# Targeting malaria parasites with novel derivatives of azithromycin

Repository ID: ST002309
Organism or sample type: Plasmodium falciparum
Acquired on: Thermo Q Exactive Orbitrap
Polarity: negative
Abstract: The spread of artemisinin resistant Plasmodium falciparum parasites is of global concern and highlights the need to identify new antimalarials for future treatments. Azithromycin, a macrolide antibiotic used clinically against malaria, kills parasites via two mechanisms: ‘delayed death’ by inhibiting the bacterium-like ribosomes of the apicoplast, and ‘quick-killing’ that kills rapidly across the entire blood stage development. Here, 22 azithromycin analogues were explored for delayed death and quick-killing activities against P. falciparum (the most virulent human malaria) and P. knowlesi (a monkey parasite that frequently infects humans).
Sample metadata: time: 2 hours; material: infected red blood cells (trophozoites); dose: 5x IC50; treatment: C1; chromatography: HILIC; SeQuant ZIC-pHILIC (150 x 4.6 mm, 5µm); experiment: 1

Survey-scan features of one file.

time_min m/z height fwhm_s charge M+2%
17.35 453.335 6.9e4 101 - -
17.35 212.992 4.3e4 12 - -
17.35 258.862 4.1e4 49 - -
17.37 220.888 2.7e5 68 - -
17.37 241.012 1.8e5 14 1 -
17.38 256.864 2.8e5 77 - -
17.38 292.841 2.0e5 90 - -
17.38 586.686 4.1e4 47 - -
17.41 303.084 5.7e4 16 - -
17.41 414.778 4.6e4 46 - -
17.45 338.067 1.1e5 13 1 -
17.48 378.803 4.3e4 42 - -
17.50 305.069 1.4e5 15 - -
17.50 649.101 8.7e4 13 - -
17.50 709.122 5.7e4 15 1 -
17.50 222.885 4.6e4 55 - -
17.52 747.078 4.3e4 13 1 -
17.53 296.858 6.6e4 50 - -
17.53 357.000 5.9e4 17 - -
17.55 633.127 5.3e4 12 1 -
17.55 305.571 4.6e4 11 - -
17.55 394.956 3.6e4 14 - -
17.57 296.979 5.2e4 15 - -
17.60 182.932 6.3e4 107 - -
17.62 156.952 6.2e4 83 - -
17.63 172.917 7.1e4 76 - -
17.65 200.942 9.8e4 90 - -
17.65 340.847 3.7e4 49 - -
17.67 548.730 4.5e4 48 - -
17.68 450.753 4.2e4 43 - -
17.70 332.833 6.2e4 52 - -
17.70 203.104 4.2e4 14 - -
17.72 275.089 1.0e5 12 - -
17.73 243.063 4.9e4 14 - -
17.77 261.073 2.7e5 14 1 -
17.77 138.942 1.5e5 103 - -
17.77 402.011 8.3e4 27 - -
17.77 646.705 4.0e4 30 - -
17.79 412.798 6.0e4 42 - -
17.79 510.774 6.0e4 45 - -
17.79 586.768 4.0e4 54 - -
17.79 359.050 3.6e4 14 - -
17.79 88.988 3.6e4 16 - -
17.80 254.886 7.1e4 57 - -
17.82 184.986 2.4e5 32 1 -
17.82 352.863 1.4e5 55 - -
17.83 236.874 2.0e5 64 - -
17.83 208.894 6.9e4 63 - -
17.87 310.842 3.8e4 40 - -
17.89 398.804 3.7e4 31 - -
17.90 240.890 1.8e5 51 - -
17.90 270.849 4.1e4 46 - -
17.90 146.046 3.7e4 120 - -
17.92 229.047 1.1e5 13 1 -
17.92 608.749 5.0e4 43 - -
17.92 125.025 3.9e4 44 - -
17.94 204.914 1.6e5 60 - -
17.94 269.039 3.9e4 12 - -
17.95 345.035 5.2e4 15 - -
17.95 105.936 3.6e4 229 - -
17.97 88.988 5.0e4 11 - -
18.00 374.844 7.7e4 45 - -
18.02 494.799 5.6e4 34 - -
18.02 548.811 4.3e4 47 - -
18.02 516.780 3.7e4 24 - -
18.04 588.076 5.8e4 14 1 -
18.04 396.824 4.9e4 36 - -
18.05 276.867 1.5e5 44 - -
18.05 592.776 4.8e4 29 - -
18.05 244.906 4.2e4 41 - -
18.07 164.036 2.3e5 305 1 -
18.07 121.030 2.2e5 319 - -
18.07 166.023 1.2e5 311 - -
18.07 450.837 7.6e4 52 - -
18.07 570.791 5.4e4 37 - -
18.07 316.860 5.2e4 37 - -
18.07 532.754 4.2e4 39 - -
18.07 136.949 4.1e4 35 - -
18.09 136.962 1.6e5 49 - -
18.09 292.924 1.2e5 46 - -
18.09 147.030 1.0e5 287 - -
18.09 472.818 7.8e4 46 - -
18.09 323.139 5.6e4 43 - -
18.09 280.884 5.5e4 41 - -
18.09 277.144 3.7e4 104 - -
18.09 264.909 3.5e4 19 - -
18.10 314.907 2.1e5 36 - -
18.10 180.952 1.5e5 55 - -
18.10 412.882 8.7e4 45 - -
18.10 308.058 7.3e4 44 - -
18.10 254.914 6.4e4 34 - -
18.10 358.870 5.6e4 28 - -
18.10 258.892 5.3e4 26 - -
18.10 274.866 4.4e4 48 - -
18.10 294.868 4.3e4 26 - -
18.12 275.018 1.6e5 32 - -
18.12 238.911 1.6e5 34 - -
18.12 336.889 1.2e5 31 - -
18.12 198.918 1.0e5 45 - -
18.12 188.940 5.7e4 38 - -
18.12 630.728 3.6e4 40 - -
18.14 220.900 9.0e4 36 - -
18.17 174.947 1.6e5 75 - -
18.17 480.983 3.5e4 34 - -
18.19 224.916 1.3e5 36 - -
18.19 541.325 7.6e4 30 - -
18.19 434.864 7.1e4 20 - -
18.19 614.752 3.4e4 31 - -
18.21 260.893 9.5e4 28 - -
18.24 98.956 4.2e4 8 - -
18.25 254.875 1.0e5 35 - -
18.27 118.952 1.3e5 199 - -
18.27 456.843 5.2e4 27 - -
18.27 592.767 4.9e4 15 - -
18.31 98.956 4.9e4 5 - -
18.31 330.869 4.9e4 10 - -
18.32 276.856 3.8e4 25 - -
18.34 166.975 1.3e5 15 - -
18.34 494.788 4.9e4 6 - -
18.36 434.857 7.2e4 7 - -
18.36 152.987 6.2e4 80 - -
18.36 352.852 6.0e4 7 - -
18.36 374.835 4.0e4 10 - -
18.37 170.997 3.5e4 131 - -
18.39 336.877 8.0e4 18 - -
18.41 232.893 1.2e5 59 - -
18.42 314.895 1.4e5 65 - -
18.42 264.943 1.4e5 11 - -
18.42 576.789 3.8e4 8 - -
18.42 358.860 3.5e4 11 - -
18.44 352.841 5.2e4 7 - -
18.46 174.909 8.6e4 67 - -
18.47 134.916 1.3e5 47 - -
18.47 592.755 5.8e4 5 - -
18.47 450.822 5.6e4 13 - -
18.49 98.956 1.2e5 6 - -
18.49 282.953 8.7e4 31 - -
18.49 272.914 5.8e4 38 - -
18.49 196.895 3.5e4 28 - -
18.52 554.802 7.0e4 10 - -
18.54 90.971 8.8e4 87 - -
18.54 428.830 3.5e4 13 - -
18.56 232.884 2.5e5 36 - -
18.56 246.977 8.1e4 30 - -
18.56 254.903 5.8e4 39 - -
18.56 641.382 4.6e4 30 - -
18.57 548.791 4.8e4 15 - -
18.59 94.981 1.4e5 10 - -
18.59 605.073 6.0e4 13 - -
18.59 374.823 3.7e4 11 - -
18.61 640.379 1.2e5 34 - -
18.61 290.968 6.0e4 15 - -
18.63 702.040 5.7e4 14 - -
18.63 372.985 5.4e4 31 - -
18.64 604.070 2.8e5 14 - -
18.66 354.062 2.4e5 13 1 -
18.66 234.880 4.4e4 27 - -
18.67 186.965 1.7e5 51 - -
18.67 180.943 8.0e4 52 - -
18.71 98.956 1.6e5 27 - -
18.73 314.878 1.9e5 22 - -
18.73 323.128 1.4e5 42 - -
18.74 94.981 1.5e5 10 - -
18.74 554.793 9.1e4 23 - -
18.74 570.766 7.2e4 26 - -
18.74 548.785 4.9e4 14 - -
18.74 232.874 4.4e4 29 - -
18.74 745.898 3.9e4 99 - -
18.76 218.905 1.5e5 30 - -
18.76 434.839 1.1e5 20 - -
18.76 603.960 9.1e4 60 - -
18.76 450.808 7.1e4 27 - -
18.76 576.781 5.3e4 58 - -
18.77 196.932 1.5e5 27 - -
18.77 174.937 1.5e5 39 - -
18.77 352.833 8.8e4 26 - -
18.77 330.851 6.0e4 27 - -
18.77 358.851 4.9e4 20 - -
18.79 195.926 1.0e5 22 - -
18.79 456.815 9.5e4 22 - -
18.79 625.943 9.0e4 114 - -
18.79 176.917 6.5e4 24 - -
18.79 412.852 5.0e4 22 - -
18.81 336.860 1.9e5 22 - -
18.81 238.891 1.4e5 41 - -
18.81 129.020 9.8e4 48 - -
18.81 308.048 6.8e4 35 - -
18.81 260.873 5.5e4 28 - -
18.81 592.746 5.5e4 25 - -
18.81 723.914 5.0e4 47 - -
18.81 136.940 4.1e4 56 - -
18.83 158.935 2.4e5 187 - -
18.83 152.918 1.4e5 70 - -
18.83 254.865 9.4e4 60 - -
18.83 776.469 9.1e4 73 - -
18.83 472.788 7.5e4 25 - -
18.83 136.953 7.0e4 35 - -
18.83 208.937 6.7e4 51 - -
18.83 218.915 5.6e4 38 - -
18.83 358.844 4.1e4 32 - -
18.83 652.777 4.0e4 45 - -
18.83 404.044 3.8e4 43 - -
18.83 674.750 3.7e4 23 - -
18.83 641.912 3.6e4 79 - -
18.86 532.817 6.7e4 30 - -
18.86 690.719 3.9e4 16 - -
18.86 168.981 3.5e4 45 - -
18.88 200.987 4.7e4 60 - -
18.89 456.826 7.4e4 9 - -
18.91 138.971 1.7e5 41 - -
18.91 570.771 4.5e4 11 - -
18.93 775.467 1.9e5 99 - -
18.93 434.848 7.9e4 16 - -
18.94 238.901 1.8e5 145 - -
18.94 532.827 5.1e4 26 - -
18.96 260.883 8.5e4 167 - -
18.98 412.877 4.3e4 62 - -
18.98 494.781 3.9e4 42 - -
19.08 94.981 1.6e5 15 - -
19.08 647.924 4.7e4 131 - -
19.11 472.801 4.3e4 19 - -
19.13 442.018 6.0e4 45 1 -
19.14 434.855 5.9e4 53 - -
19.16 422.088 1.4e5 13 1 -
19.16 336.878 8.5e4 67 - -
19.16 315.157 4.2e4 70 - -
19.18 358.861 4.8e4 46 - -
19.20 527.965 9.9e4 150 - -
19.20 240.890 5.4e4 102 - -
19.20 314.906 4.8e4 6 - -
19.21 543.937 4.3e4 99 - -
19.25 304.079 6.2e4 14 - -
19.25 542.328 4.0e4 76 - -
19.26 98.956 5.0e4 41 - -
19.30 236.874 3.4e4 92 - -
19.33 456.835 5.1e4 57 - -
19.33 98.967 3.5e4 14 - -
19.38 292.925 3.7e4 76 - -
19.40 94.981 1.6e5 47 - -
19.43 478.817 3.7e4 79 - -
19.45 541.325 1.1e5 87 - -
19.48 308.058 4.7e4 106 - -
19.62 571.285 4.2e4 116 - -
19.67 238.911 1.2e5 110 - -
19.67 320.979 8.5e4 13 - -
19.67 195.992 4.6e4 56 - -
19.70 531.256 3.4e4 79 - -
19.75 473.311 4.8e4 105 - -
19.77 100.986 2.9e5 201 - -
19.77 122.968 1.4e5 232 - -
19.79 224.166 3.8e4 101 - -
19.80 515.330 1.1e5 120 - -
19.85 158.944 3.0e5 146 - -
19.85 224.906 9.4e4 209 - -
19.85 314.906 5.0e4 51 - -
19.85 358.855 3.7e4 12 - -
19.87 224.916 1.9e5 138 - -
19.87 175.061 3.6e4 270 - -
19.89 90.971 1.2e5 41 - -
19.90 204.914 7.0e4 210 - -
19.90 264.910 6.1e4 120 - -
19.92 288.157 4.3e4 89 - -
19.95 260.893 8.9e4 109 - -
19.99 188.940 1.3e5 213 - -
19.99 294.869 4.6e4 84 - -
20.02 162.960 5.0e4 179 - -
20.05 294.180 6.2e4 289 - -
20.10 94.981 1.4e5 60 - -
20.10 154.966 8.8e4 51 - -
20.10 617.356 3.8e4 91 1 -
20.14 228.932 7.5e4 208 - -
20.21 220.900 7.0e4 110 - -
20.29 202.934 4.0e4 138 - -
20.31 489.305 4.8e4 91 1 -
20.34 316.852 3.7e4 78 - -
20.58 88.988 9.1e4 28 - -
20.73 482.962 1.4e5 66 - -
20.73 342.045 3.7e4 9 - -
20.75 320.063 2.0e5 8 1 -
20.75 103.004 3.8e4 53 - -
20.75 302.052 3.5e4 7 - -
20.90 90.971 1.7e5 60 - -
20.95 94.981 1.1e5 19 - -
20.95 405.128 3.6e4 24 - -
21.00 88.988 6.8e4 4 - -
21.03 239.102 3.9e4 21 - -
21.03 329.134 3.6e4 25 - -
21.03 427.109 3.5e4 23 - -
21.08 294.856 4.3e4 43 - -
21.15 90.972 1.7e5 6 - -
21.26 90.972 1.8e5 6 - -
21.27 569.265 7.1e4 49 1 -
21.31 100.986 2.7e5 38 - -
21.31 94.981 1.2e5 29 - -
21.31 88.988 5.6e4 13 - -
21.38 116.929 2.9e5 77 - -
21.38 249.146 7.0e4 12 1 -
21.39 90.971 2.2e5 10 - -
21.50 196.976 5.1e4 10 - -
21.50 117.929 3.5e4 69 - -
21.50 324.853 3.5e4 62 - -
21.51 100.986 2.4e5 12 - -
21.51 192.910 1.2e5 170 - -
21.51 258.882 6.2e4 81 - -
21.53 166.958 4.1e4 198 - -
21.56 194.906 4.2e4 78 - -
21.69 346.845 5.1e4 174 - -
21.70 100.986 2.5e5 19 - -
21.72 90.971 2.3e5 12 - -
21.74 140.966 6.8e4 141 1 -
21.75 94.981 9.4e4 7 - -
21.75 280.873 8.7e4 168 - -
21.75 180.959 5.1e4 101 - -
21.77 306.898 4.2e4 104 - -
21.81 262.908 7.1e4 115 - -
21.84 322.862 4.0e4 78 - -
21.86 328.879 5.2e4 98 - -
21.87 314.849 4.0e4 106 - -
22.03 131.083 1.2e5 14 1 -
22.03 172.917 4.8e4 119 - -
22.03 380.820 3.5e4 58 - -
22.13 90.971 2.4e5 8 - -
22.22 256.891 1.0e5 87 - -
22.24 176.942 5.5e4 192 - -
22.24 226.896 5.2e4 94 - -
22.24 188.954 3.9e4 77 - -
22.25 292.869 4.5e4 88 - -
22.34 258.893 1.2e5 193 - -
22.36 90.972 2.0e5 6 - -
22.39 100.986 2.4e5 105 - -
22.39 90.971 2.3e5 7 - -
22.39 192.920 2.2e5 208 - -
22.39 152.927 2.1e5 440 - -
22.58 386.987 4.5e4 27 - -
22.60 321.017 7.2e4 23 - -
22.63 597.435 3.5e4 15 1 -
22.63 391.003 3.5e4 24 - -
22.65 185.091 1.5e5 18 1 -
22.65 487.306 1.5e5 25 1 36
22.65 351.010 8.2e4 24 - -
22.65 313.186 8.0e4 15 1 -
22.65 449.109 6.3e4 14 1 -
22.65 413.133 5.6e4 12 1 -
22.65 385.016 5.0e4 20 - -
22.65 265.046 3.7e4 19 - -
22.67 347.162 5.4e4 11 1 -
22.68 265.058 2.5e5 18 - -
22.68 285.038 1.3e5 21 1 -
22.68 94.981 1.3e5 83 - -
22.68 427.128 4.3e4 14 - -
22.68 453.126 4.1e4 14 - -
22.68 433.145 3.9e4 13 - -
22.68 547.085 3.8e4 13 - -
22.68 489.101 3.6e4 17 - -
22.70 219.067 2.6e5 18 - -
22.70 281.023 8.8e4 22 1 -
22.70 515.330 8.6e4 25 1 -
22.70 203.089 8.2e4 19 - -
22.70 287.041 7.4e4 20 - -
22.70 269.073 4.9e4 15 - -
22.70 291.055 4.2e4 16 - -
22.72 229.081 9.0e4 18 - -
22.94 90.971 2.3e5 8 - -
22.94 136.949 4.6e4 153 - -
22.98 294.870 4.0e4 69 - -
23.15 254.877 4.9e4 68 - -
23.15 238.911 4.3e4 71 - -
23.16 314.848 4.3e4 66 - -
23.18 258.893 1.0e5 169 - -
23.18 280.873 6.9e4 68 - -
23.20 224.906 3.8e4 64 - -
23.32 235.905 3.8e4 49 - -
23.41 94.981 9.1e4 20 - -
23.49 192.910 7.4e4 253 - -
23.54 96.960 1.4e5 40 - -
23.56 238.890 5.5e4 76 - -
23.68 96.970 2.8e5 13 - -
23.80 90.971 2.3e5 20 - -
23.82 100.986 1.9e5 8 - -
23.90 94.981 8.4e4 11 - -
23.94 96.970 2.7e5 16 - -
23.96 100.986 1.9e5 26 - -
23.96 264.952 4.8e4 182 - -
24.02 487.306 3.5e4 21 1 35
24.04 331.013 4.2e4 22 - -
24.08 195.086 1.8e5 27 1 -
24.08 295.034 7.2e4 26 - -
24.08 293.066 6.2e4 27 - -
24.09 131.083 1.0e5 24 1 -
24.09 235.079 5.5e4 27 - -
24.09 335.026 4.4e4 28 - -
24.11 96.970 2.6e5 13 - -
24.11 94.981 8.6e4 32 - -
24.13 229.062 1.1e5 27 - -
24.16 271.082 6.7e4 25 - -
24.18 90.971 2.3e5 12 - -
24.45 96.970 2.8e5 19 - -
24.52 94.981 8.2e4 17 - -
24.54 100.986 1.8e5 15 - -
24.61 94.993 4.2e4 215 - -
